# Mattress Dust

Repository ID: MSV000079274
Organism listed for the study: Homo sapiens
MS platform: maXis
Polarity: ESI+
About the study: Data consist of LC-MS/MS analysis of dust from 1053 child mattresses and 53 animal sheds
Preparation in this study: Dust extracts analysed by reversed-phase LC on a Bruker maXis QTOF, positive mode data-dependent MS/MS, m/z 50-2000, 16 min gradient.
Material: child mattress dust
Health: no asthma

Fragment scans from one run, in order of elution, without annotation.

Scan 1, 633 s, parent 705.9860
133.087 = 6674
144.076 = 9999
177.114 = 4675
188.099 = 4389
210.114 = 2934
289.168 = 2934
333.187 = 4675
377.215 = 3845
499.361 = 2934

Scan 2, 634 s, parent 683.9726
111.116 = 3083
133.086 = 9999
144.076 = 8212
166.090 = 5156
177.111 = 5698
210.115 = 7177
377.210 = 6323
378.212 = 4455
515.359 = 3083

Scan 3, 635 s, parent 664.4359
133.086 = 545
166.088 = 526
177.109 = 507
188.101 = 312
333.184 = 312
377.213 = 363
664.435 = 9999

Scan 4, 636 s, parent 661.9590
133.084 = 7270
144.075 = 6899
166.089 = 3474
177.110 = 9999
188.105 = 4663
265.157 = 2494
375.194 = 2751
421.228 = 2727

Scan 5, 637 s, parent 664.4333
133.084 = 301
144.078 = 227
166.088 = 435
177.111 = 710
188.102 = 216
221.140 = 242
377.210 = 309
664.434 = 9999

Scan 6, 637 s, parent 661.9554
133.084 = 9999
144.073 = 7011
166.087 = 2917
177.110 = 4221
188.097 = 2336
221.139 = 1975
485.344 = 2047
659.460 = 4257

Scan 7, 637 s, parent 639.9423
133.086 = 9999
144.074 = 4975
166.087 = 5117
177.110 = 6074
188.102 = 3108
377.212 = 4299

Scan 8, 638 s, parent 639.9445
111.113 = 1454
133.085 = 9999
144.076 = 6157
166.088 = 5790
177.111 = 7680
188.102 = 1961
210.113 = 1783
221.139 = 2126
255.231 = 2524
333.186 = 3361
377.211 = 3703
419.226 = 2140
421.248 = 1783
471.329 = 2153
513.369 = 1577

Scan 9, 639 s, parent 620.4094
133.084 = 715
144.075 = 340
166.089 = 462
177.107 = 450
188.099 = 298
210.112 = 307
254.134 = 260
620.407 = 9999

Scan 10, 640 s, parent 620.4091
133.083 = 259
144.077 = 273
166.088 = 373
177.112 = 361
210.113 = 193
232.120 = 177
331.173 = 217
333.185 = 347
377.213 = 320
421.241 = 204
613.337 = 179
620.408 = 9999

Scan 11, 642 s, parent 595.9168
133.085 = 8866
144.075 = 9677
166.089 = 6972
177.111 = 9999
178.113 = 3134
188.103 = 4270
221.135 = 3540
333.187 = 5458
377.210 = 9784
421.236 = 3918
443.293 = 3864
455.329 = 3000
465.272 = 3945
471.329 = 3486
485.347 = 3325
514.375 = 3242
529.362 = 3054
569.314 = 3838

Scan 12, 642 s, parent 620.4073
144.075 = 962
166.085 = 666
177.108 = 498
188.101 = 333
333.187 = 354
614.353 = 381
620.405 = 9999

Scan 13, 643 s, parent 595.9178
133.085 = 9433
144.077 = 9999
166.088 = 3022
177.111 = 9838
188.104 = 3955
197.225 = 2353
221.132 = 3386
232.131 = 3366
289.158 = 2251
333.190 = 4238
377.212 = 4887
421.239 = 2800
463.256 = 2820
499.353 = 2514
525.281 = 2859
569.305 = 2575

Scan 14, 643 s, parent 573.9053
133.086 = 6313
144.074 = 9999
166.091 = 3999
177.110 = 4563
188.100 = 3344
333.180 = 3750
377.214 = 3469
421.240 = 5439
569.311 = 6064
571.415 = 3530

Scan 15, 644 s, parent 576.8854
133.086 = 433
144.076 = 440
188.100 = 603
576.883 = 9999

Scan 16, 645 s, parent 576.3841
133.085 = 280
144.076 = 309
166.088 = 429
177.112 = 398
188.103 = 259
232.129 = 271
289.171 = 333
333.190 = 431
334.190 = 395
399.271 = 249
421.241 = 431
569.312 = 431
570.317 = 280
576.384 = 9999

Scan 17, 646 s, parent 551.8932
133.084 = 9999
144.076 = 6293
166.090 = 3459
177.112 = 9154
188.109 = 3269
221.137 = 2861
333.193 = 3132
525.299 = 5532

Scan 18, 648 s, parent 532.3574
144.075 = 335
166.092 = 464
177.109 = 604
188.103 = 338
333.187 = 405
377.207 = 418
481.261 = 311
486.343 = 303
500.366 = 354
525.284 = 601
532.356 = 9999

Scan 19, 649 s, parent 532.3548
144.076 = 832
177.113 = 668
188.098 = 795
199.093 = 511
333.183 = 341
377.208 = 400
525.276 = 331
532.354 = 9999

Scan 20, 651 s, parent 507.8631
133.086 = 9999
144.074 = 2333
221.136 = 3371
377.214 = 4902

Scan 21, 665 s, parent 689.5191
687.505 = 463
689.516 = 9999

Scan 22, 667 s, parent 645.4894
645.490 = 9999

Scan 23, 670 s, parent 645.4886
643.468 = 494
645.487 = 9999

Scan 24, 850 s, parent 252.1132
130.063 = 654
131.070 = 935
132.080 = 835
133.088 = 1731
134.094 = 2221
143.072 = 611
144.081 = 1086
145.087 = 1105
146.095 = 2395
147.104 = 855
158.094 = 1108
159.103 = 815
160.111 = 1492
176.142 = 9999
177.146 = 992
194.068 = 617
212.080 = 651
252.113 = 8617

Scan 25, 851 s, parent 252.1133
119.073 = 675
120.081 = 758
131.070 = 777
132.080 = 486
133.088 = 1640
134.096 = 3435
144.079 = 1081
145.087 = 730
146.094 = 1611
147.102 = 533
148.110 = 494
158.094 = 1125
159.102 = 975
160.111 = 1924
176.142 = 9999
177.145 = 1406
184.049 = 863
252.113 = 7260
